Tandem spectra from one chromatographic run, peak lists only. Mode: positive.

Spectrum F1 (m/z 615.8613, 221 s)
msms <- data.frame(mzs = c(87.046, 89.061, 117.090, 124.085, 133.086, 134.088, 144.078, 166.093, 177.113, 178.119, 188.102, 221.138, 232.131, 254.146, 265.171, 612.882, 613.348, 615.863),
  intensities = c(19, 100, 15, 14, 93, 11, 30, 31, 61, 11, 13, 36, 12, 14, 19, 31, 11, 18))

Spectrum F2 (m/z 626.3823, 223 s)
msms <- data.frame(mzs = c(87.045, 89.060, 117.092, 133.087, 155.101, 177.113, 199.125, 221.140, 243.153, 245.938, 247.931, 265.166, 287.178, 615.368, 622.029, 623.032, 624.034, 624.375),
  intensities = c(4, 20, 4, 28, 7, 23, 7, 14, 7, 3, 5, 5, 4, 4, 8, 100, 31, 4))

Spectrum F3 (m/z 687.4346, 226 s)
msms <- data.frame(mzs = c(89.060, 103.043, 133.066, 133.087, 146.102, 166.089, 177.115, 265.160, 274.181, 276.157, 309.202, 560.223, 678.923, 679.421, 681.399, 681.905, 685.314, 687.425),
  intensities = c(90, 15, 14, 100, 13, 31, 28, 18, 23, 13, 10, 13, 45, 12, 51, 31, 12, 85))

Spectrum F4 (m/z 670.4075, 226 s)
msms <- data.frame(mzs = c(89.061, 102.067, 103.040, 133.087, 146.092, 175.095, 177.113, 188.102, 199.125, 221.137, 243.151, 265.170, 351.206, 659.396, 663.898, 667.388, 667.907, 668.400),
  intensities = c(66, 17, 18, 100, 16, 13, 77, 11, 39, 56, 37, 34, 11, 21, 13, 20, 30, 36))

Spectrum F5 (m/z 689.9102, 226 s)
msms <- data.frame(mzs = c(89.062, 124.082, 133.088, 177.113, 178.117, 188.107, 199.121, 221.140, 243.155, 265.156, 678.932, 681.390, 681.902, 683.414, 687.302, 687.435, 687.939, 689.913),
  intensities = c(75, 14, 100, 54, 12, 25, 21, 19, 23, 10, 17, 25, 15, 10, 11, 33, 33, 98))

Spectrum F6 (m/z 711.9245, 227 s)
msms <- data.frame(mzs = c(87.046, 89.060, 133.089, 134.089, 177.114, 221.142, 274.181, 287.150, 384.244, 679.437, 700.929, 701.432, 701.501, 703.413, 703.914, 709.448, 709.946, 711.923),
  intensities = c(13, 48, 41, 8, 45, 13, 8, 8, 9, 8, 35, 22, 8, 16, 19, 34, 42, 100))

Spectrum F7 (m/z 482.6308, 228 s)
msms <- data.frame(mzs = c(89.060, 90.064, 102.068, 124.082, 131.071, 133.088, 134.089, 144.079, 146.095, 155.101, 166.092, 177.112, 188.103, 199.128, 210.116, 221.138, 232.130, 243.155),
  intensities = c(98, 11, 8, 34, 9, 100, 9, 36, 29, 39, 40, 47, 37, 28, 18, 33, 15, 13))

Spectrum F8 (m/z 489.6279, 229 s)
msms <- data.frame(mzs = c(80.055, 89.060, 102.067, 124.081, 133.086, 144.078, 155.101, 166.092, 168.110, 177.115, 188.107, 199.131, 210.117, 221.139, 243.153, 254.143, 255.143, 441.267),
  intensities = c(26, 100, 11, 18, 81, 20, 14, 21, 11, 65, 18, 22, 13, 36, 10, 13, 9, 11))

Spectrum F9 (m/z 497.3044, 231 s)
msms <- data.frame(mzs = c(80.055, 89.061, 102.068, 124.080, 133.086, 144.078, 146.092, 155.100, 166.091, 168.107, 177.111, 199.129, 215.127, 216.139, 221.140, 232.129, 303.184, 479.282),
  intensities = c(11, 64, 15, 10, 82, 14, 10, 9, 12, 13, 60, 25, 100, 11, 26, 12, 10, 18))

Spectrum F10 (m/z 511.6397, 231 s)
msms <- data.frame(mzs = c(80.056, 89.061, 102.068, 124.083, 133.088, 144.078, 146.095, 166.092, 177.113, 188.102, 210.119, 215.129, 216.135, 221.136, 254.142, 259.157, 479.282, 497.300),
  intensities = c(22, 81, 19, 19, 70, 25, 14, 29, 48, 11, 18, 100, 20, 19, 24, 18, 21, 20))

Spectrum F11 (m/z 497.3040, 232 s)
msms <- data.frame(mzs = c(87.045, 89.061, 102.068, 117.093, 131.069, 133.088, 144.078, 146.095, 155.102, 166.092, 168.107, 177.111, 215.129, 216.129, 221.134, 265.171, 303.189, 479.284),
  intensities = c(20, 99, 25, 17, 14, 87, 23, 28, 49, 13, 12, 40, 100, 22, 16, 11, 16, 30))

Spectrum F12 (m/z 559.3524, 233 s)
msms <- data.frame(mzs = c(89.059, 133.088, 166.091, 177.114, 197.119, 215.129, 216.131, 259.154, 303.179, 304.181, 347.208, 523.317, 524.313, 541.324, 542.321, 557.312, 557.647, 559.347),
  intensities = c(4, 6, 5, 4, 6, 100, 9, 8, 13, 5, 6, 13, 7, 11, 6, 11, 8, 15))

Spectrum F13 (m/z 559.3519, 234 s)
msms <- data.frame(mzs = c(89.060, 133.087, 144.074, 155.102, 166.091, 177.113, 188.107, 215.130, 216.132, 232.129, 259.154, 303.177, 479.284, 523.311, 541.321, 542.326, 557.312, 557.642),
  intensities = c(35, 33, 8, 7, 8, 14, 6, 100, 13, 5, 16, 11, 6, 20, 21, 6, 12, 9))

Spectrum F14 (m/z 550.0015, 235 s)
msms <- data.frame(mzs = c(87.045, 89.060, 102.068, 124.080, 133.087, 146.094, 155.102, 164.106, 166.088, 168.109, 177.113, 178.117, 199.127, 210.120, 221.140, 254.141, 265.169, 548.333),
  intensities = c(17, 100, 22, 23, 59, 10, 30, 8, 8, 11, 74, 12, 9, 13, 17, 10, 9, 10))

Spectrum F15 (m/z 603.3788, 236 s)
msms <- data.frame(mzs = c(89.059, 97.100, 115.077, 133.088, 135.081, 197.119, 215.129, 216.132, 259.154, 260.157, 303.182, 304.183, 347.207, 567.336, 568.346, 585.348, 586.355, 603.376),
  intensities = c(4, 2, 4, 10, 4, 4, 100, 8, 13, 4, 12, 4, 5, 8, 5, 13, 7, 19))

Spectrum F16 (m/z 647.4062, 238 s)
msms <- data.frame(mzs = c(87.045, 89.061, 125.098, 133.086, 177.113, 197.118, 215.129, 216.132, 241.142, 259.157, 303.179, 347.206, 391.241, 611.359, 612.367, 629.379, 630.381, 647.407),
  intensities = c(4, 13, 3, 17, 4, 5, 100, 12, 3, 17, 15, 7, 4, 10, 3, 14, 5, 19))

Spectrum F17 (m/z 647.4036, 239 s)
msms <- data.frame(mzs = c(89.061, 133.085, 177.109, 197.120, 215.128, 216.134, 221.143, 259.157, 303.180, 347.208, 348.208, 391.229, 435.266, 611.359, 612.372, 629.373, 630.366, 647.404),
  intensities = c(17, 12, 3, 7, 100, 12, 5, 14, 15, 11, 5, 4, 5, 12, 5, 20, 7, 35))

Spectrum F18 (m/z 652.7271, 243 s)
msms <- data.frame(mzs = c(87.046, 89.061, 102.069, 131.070, 133.088, 144.084, 146.096, 147.069, 177.112, 221.138, 243.152, 257.819, 265.163, 276.155, 305.158, 331.211, 354.879, 650.343),
  intensities = c(17, 100, 14, 12, 95, 14, 26, 14, 43, 34, 34, 17, 30, 13, 14, 12, 13, 13))

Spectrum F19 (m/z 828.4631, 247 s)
msms <- data.frame(mzs = c(89.060, 115.076, 134.088, 191.106, 216.134, 245.156, 265.163, 325.203, 331.155, 383.214, 588.100, 621.893, 638.826, 652.600, 746.229, 749.144, 752.474, 828.464),
  intensities = c(8, 7, 12, 12, 13, 8, 10, 10, 11, 7, 9, 9, 7, 9, 12, 8, 11, 100))

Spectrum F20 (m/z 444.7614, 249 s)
msms <- data.frame(mzs = c(102.066, 108.085, 115.051, 120.086, 121.078, 133.089, 149.104, 151.110, 193.051, 196.086, 215.128, 237.047, 265.141, 383.211, 423.070, 425.310, 427.234, 428.314),
  intensities = c(35, 24, 29, 22, 46, 39, 23, 25, 25, 23, 100, 22, 23, 29, 22, 50, 60, 54))

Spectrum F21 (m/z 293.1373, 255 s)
msms <- data.frame(mzs = c(79.055, 80.055, 123.110, 164.018, 198.161, 211.135, 227.965, 228.894, 233.118, 275.175, 276.166, 277.272, 280.920, 291.170, 291.270, 293.138),
  intensities = c(3, 4, 5, 8, 5, 10, 3, 7, 18, 4, 5, 8, 6, 6, 4, 100))

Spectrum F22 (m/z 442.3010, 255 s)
msms <- data.frame(mzs = c(87.048, 126.093, 131.070, 139.085, 143.108, 144.112, 166.090, 187.137, 217.095, 239.119, 244.920, 261.195, 261.984, 389.246, 410.931, 425.282, 426.252, 442.307),
  intensities = c(11, 8, 9, 8, 100, 31, 7, 7, 8, 9, 7, 8, 7, 7, 7, 22, 12, 17))

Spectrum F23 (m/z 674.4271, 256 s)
msms <- data.frame(mzs = c(87.044, 89.056, 102.067, 131.068, 133.085, 134.993, 137.097, 177.115, 187.112, 197.123, 199.131, 221.141, 229.146, 232.125, 298.181, 564.720, 671.673, 674.434),
  intensities = c(12, 9, 9, 12, 23, 11, 15, 11, 10, 9, 100, 16, 17, 9, 11, 8, 8, 49))

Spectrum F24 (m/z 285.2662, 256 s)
msms <- data.frame(mzs = c(107.083, 114.106, 137.137, 165.129, 167.102, 168.925, 183.138, 184.044, 225.230, 226.218, 227.162, 228.198, 229.018, 249.187, 251.171, 268.231, 283.137, 285.267),
  intensities = c(9, 7, 9, 14, 10, 6, 7, 13, 8, 64, 10, 13, 10, 11, 12, 18, 6, 100))

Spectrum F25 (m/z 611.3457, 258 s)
msms <- data.frame(mzs = c(102.068, 129.068, 133.085, 144.078, 150.093, 151.095, 155.103, 168.101, 177.116, 187.100, 215.126, 279.829, 285.212, 293.188, 305.145, 372.108, 383.248, 434.058),
  intensities = c(25, 12, 12, 21, 45, 25, 13, 56, 19, 12, 15, 15, 16, 100, 22, 21, 12, 12))

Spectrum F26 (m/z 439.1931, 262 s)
msms <- data.frame(mzs = c(84.057, 159.117, 161.094, 183.102, 194.134, 203.139, 235.130, 240.972, 281.133, 319.156, 379.175, 380.175, 380.246, 381.159, 437.176, 437.211, 437.270, 439.197),
  intensities = c(8, 10, 7, 12, 7, 8, 7, 7, 7, 11, 17, 20, 7, 7, 22, 13, 15, 100))

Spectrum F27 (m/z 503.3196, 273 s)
msms <- data.frame(mzs = c(87.083, 95.043, 136.099, 151.074, 177.110, 216.974, 219.051, 276.151, 317.173, 318.210, 398.270, 438.761, 444.300, 476.724, 500.227, 501.319, 501.761, 503.320),
  intensities = c(7, 8, 7, 7, 7, 6, 10, 7, 10, 7, 7, 8, 8, 6, 9, 7, 7, 100))

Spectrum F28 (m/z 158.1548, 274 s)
msms <- data.frame(mzs = c(98.098, 158.155),
  intensities = c(5, 100))

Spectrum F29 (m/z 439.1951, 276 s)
msms <- data.frame(mzs = c(96.050, 177.130, 179.142, 180.079, 195.105, 211.058, 214.167, 239.150, 253.076, 279.164, 309.225, 319.155, 345.773, 359.201, 379.179, 394.323, 435.007, 439.200),
  intensities = c(6, 9, 7, 7, 6, 6, 5, 6, 6, 7, 6, 23, 6, 6, 7, 6, 6, 100))

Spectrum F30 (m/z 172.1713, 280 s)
msms <- data.frame(mzs = c(90.902, 96.940, 131.923, 132.003, 150.014, 167.953, 172.170),
  intensities = c(4, 4, 4, 3, 11, 4, 100))

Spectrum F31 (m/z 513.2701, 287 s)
msms <- data.frame(mzs = c(89.058, 113.093, 127.074, 135.072, 137.065, 257.169, 297.114, 340.210, 387.149, 408.212, 443.209, 461.218, 462.232, 474.337, 497.420, 510.287, 511.244, 513.266),
  intensities = c(11, 8, 8, 8, 8, 9, 8, 9, 8, 8, 9, 33, 15, 9, 9, 11, 9, 100))

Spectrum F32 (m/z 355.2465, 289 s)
msms <- data.frame(mzs = c(161.099, 166.126, 171.133, 177.096, 185.028, 187.057, 192.971, 248.117, 253.075, 256.074, 257.942, 271.114, 273.205, 275.206, 283.070, 337.190, 337.217, 355.246),
  intensities = c(3, 3, 4, 4, 6, 3, 3, 3, 4, 3, 4, 3, 3, 6, 4, 3, 3, 100))

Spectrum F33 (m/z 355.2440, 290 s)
msms <- data.frame(mzs = c(98.971, 105.071, 119.088, 121.102, 130.079, 133.082, 159.118, 192.118, 194.166, 194.991, 239.131, 295.150, 303.232, 308.169, 337.176, 353.228, 353.279, 355.248),
  intensities = c(4, 5, 3, 8, 4, 5, 5, 5, 4, 5, 4, 5, 3, 3, 5, 6, 3, 100))

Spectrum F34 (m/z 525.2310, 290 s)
msms <- data.frame(mzs = c(122.106, 123.042, 133.088, 146.092, 153.097, 209.936, 241.186, 265.128, 345.169, 347.179, 405.185, 406.195, 433.160, 465.210, 467.218, 505.278, 523.318, 525.234),
  intensities = c(9, 9, 11, 10, 7, 8, 8, 9, 10, 8, 12, 9, 9, 19, 10, 9, 10, 100))

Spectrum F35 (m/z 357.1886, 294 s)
msms <- data.frame(mzs = c(83.085, 110.082, 133.032, 165.162, 166.099, 168.981, 187.063, 221.189, 270.159, 282.134, 299.189, 313.162, 339.235, 341.301, 355.035, 355.196, 355.241, 357.188),
  intensities = c(3, 2, 3, 2, 3, 2, 7, 2, 3, 2, 10, 3, 3, 2, 3, 2, 7, 100))

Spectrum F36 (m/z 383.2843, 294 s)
msms <- data.frame(mzs = c(133.087, 171.139, 172.141, 365.254, 366.259),
  intensities = c(3, 100, 10, 11, 3))

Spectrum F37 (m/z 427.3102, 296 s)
msms <- data.frame(mzs = c(171.139, 172.142, 409.281, 410.284, 427.309),
  intensities = c(100, 12, 22, 6, 2))

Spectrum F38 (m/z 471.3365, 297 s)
msms <- data.frame(mzs = c(89.061, 133.086, 171.139, 172.142, 453.307, 454.311, 469.205, 471.338),
  intensities = c(4, 3, 100, 10, 16, 5, 2, 3))

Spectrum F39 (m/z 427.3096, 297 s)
msms <- data.frame(mzs = c(89.059, 133.086, 171.139, 172.142, 409.282, 410.287),
  intensities = c(3, 2, 100, 10, 16, 5))

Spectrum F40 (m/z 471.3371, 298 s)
msms <- data.frame(mzs = c(89.060, 133.087, 171.139, 172.142, 453.307, 454.311, 471.336),
  intensities = c(3, 3, 100, 13, 17, 5, 4))

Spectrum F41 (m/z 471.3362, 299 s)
msms <- data.frame(mzs = c(89.060, 133.086, 171.139, 172.142, 453.307, 454.313, 471.333),
  intensities = c(3, 3, 100, 13, 16, 5, 4))

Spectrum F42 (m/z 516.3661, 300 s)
msms <- data.frame(mzs = c(89.060, 133.087, 171.139, 172.142, 497.333, 498.337, 514.359),
  intensities = c(5, 4, 100, 9, 18, 5, 23))

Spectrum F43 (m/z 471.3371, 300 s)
msms <- data.frame(mzs = c(133.087, 171.138, 172.142, 177.111, 453.306, 454.308, 471.333),
  intensities = c(4, 100, 15, 3, 15, 6, 3))

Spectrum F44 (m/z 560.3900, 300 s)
msms <- data.frame(mzs = c(89.060, 133.086, 171.138, 172.142, 177.113, 541.357, 542.362, 558.384, 560.393),
  intensities = c(4, 5, 100, 11, 3, 16, 5, 34, 2))

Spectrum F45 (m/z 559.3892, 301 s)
msms <- data.frame(mzs = c(89.060, 133.086, 171.139, 172.142, 177.114, 541.357, 542.363, 559.389),
  intensities = c(4, 5, 100, 12, 2, 17, 4, 8))

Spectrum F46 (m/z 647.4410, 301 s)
msms <- data.frame(mzs = c(89.061, 133.087, 171.139, 172.142, 177.113, 629.410, 630.416, 647.440),
  intensities = c(7, 7, 100, 11, 2, 11, 5, 18))

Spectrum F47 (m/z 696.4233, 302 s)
msms <- data.frame(mzs = c(551.304, 696.422),
  intensities = c(4, 100))

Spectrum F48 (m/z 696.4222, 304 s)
msms <- data.frame(mzs = c(172.143, 551.300, 693.465, 696.422),
  intensities = c(1, 3, 1, 100))

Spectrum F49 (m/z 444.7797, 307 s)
msms <- data.frame(mzs = c(89.062, 118.835, 124.087, 127.112, 133.085, 151.068, 166.092, 171.139, 172.140, 177.108, 199.097, 199.145, 215.131, 258.137, 336.078, 347.188, 372.198, 441.008),
  intensities = c(11, 6, 6, 16, 22, 6, 7, 100, 13, 9, 6, 6, 6, 7, 6, 8, 7, 6))

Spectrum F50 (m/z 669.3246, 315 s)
msms <- data.frame(mzs = c(81.075, 121.095, 131.075, 133.085, 281.172, 332.206, 357.146, 358.149, 359.140, 370.239, 389.177, 416.252, 459.292, 467.308, 489.350, 505.261, 571.341, 667.317),
  intensities = c(5, 5, 4, 8, 5, 5, 100, 21, 5, 6, 5, 5, 6, 5, 5, 5, 5, 6))

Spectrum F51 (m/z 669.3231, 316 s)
msms <- data.frame(mzs = c(89.060, 130.943, 175.106, 177.115, 232.143, 280.703, 291.338, 313.236, 343.132, 351.158, 357.147, 358.153, 377.140, 489.338, 516.281, 571.336, 572.372, 669.325),
  intensities = c(6, 8, 9, 9, 6, 7, 6, 6, 6, 5, 100, 34, 6, 12, 6, 7, 6, 15))

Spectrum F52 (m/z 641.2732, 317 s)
msms <- data.frame(mzs = c(133.088, 199.151, 200.151, 259.161, 323.247, 331.194, 521.242, 523.254, 551.316, 558.382, 579.287, 580.279, 581.261, 582.249, 613.895, 638.293, 639.301, 641.279),
  intensities = c(15, 20, 12, 10, 11, 11, 22, 13, 10, 11, 11, 15, 58, 10, 12, 14, 79, 100))

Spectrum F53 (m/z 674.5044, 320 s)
msms <- data.frame(mzs = c(117.092, 131.071, 135.100, 159.120, 175.134, 265.215, 298.167, 357.145, 359.152, 360.151, 390.187, 509.243, 518.232, 561.362, 631.137, 650.344, 657.487, 674.509),
  intensities = c(29, 16, 20, 14, 19, 15, 14, 14, 19, 15, 14, 15, 16, 14, 14, 14, 15, 100))

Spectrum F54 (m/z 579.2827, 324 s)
msms <- data.frame(mzs = c(89.061, 119.086, 133.097, 173.132, 177.114, 188.108, 315.191, 384.683, 405.175, 459.234, 460.236, 461.191, 519.312, 576.338, 576.375, 576.979, 577.355, 579.284),
  intensities = c(14, 14, 10, 9, 16, 10, 9, 9, 14, 19, 12, 10, 9, 13, 16, 10, 18, 100))

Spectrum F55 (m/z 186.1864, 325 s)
msms <- data.frame(mzs = c(104.060, 113.964, 119.974, 145.100, 166.993, 176.997, 186.188),
  intensities = c(9, 11, 6, 6, 13, 7, 100))

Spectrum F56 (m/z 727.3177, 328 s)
msms <- data.frame(mzs = c(133.088, 195.120, 225.168, 285.186, 337.226, 413.273, 415.282, 487.224, 605.297, 607.270, 665.293, 666.330, 667.266, 667.303, 668.292, 721.308, 725.332, 727.317),
  intensities = c(11, 9, 11, 8, 8, 7, 9, 8, 8, 13, 15, 9, 10, 10, 12, 9, 38, 100))

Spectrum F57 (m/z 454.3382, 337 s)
msms <- data.frame(mzs = c(199.170, 200.174, 437.310, 438.316, 454.340),
  intensities = c(100, 10, 17, 4, 6))

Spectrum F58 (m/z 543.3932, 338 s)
msms <- data.frame(mzs = c(89.060, 133.086, 199.170, 200.174, 525.363, 526.369, 543.395),
  intensities = c(3, 4, 100, 13, 16, 5, 8))

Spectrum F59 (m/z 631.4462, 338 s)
msms <- data.frame(mzs = c(89.061, 133.086, 177.112, 199.170, 200.174, 613.416, 614.417, 631.447),
  intensities = c(5, 5, 3, 100, 11, 12, 4, 13))

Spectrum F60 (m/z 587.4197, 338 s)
msms <- data.frame(mzs = c(89.060, 133.087, 177.113, 199.170, 200.174, 569.390, 570.396, 587.419),
  intensities = c(4, 6, 2, 100, 13, 13, 5, 11))

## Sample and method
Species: Homo sapiens
Mass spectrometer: maXis
Study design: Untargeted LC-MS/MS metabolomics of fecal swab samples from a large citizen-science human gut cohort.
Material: feces
Extract: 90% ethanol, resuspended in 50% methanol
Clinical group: unhealthy (not otherwise specified)
Title: AmericanGut3K dataset
MassIVE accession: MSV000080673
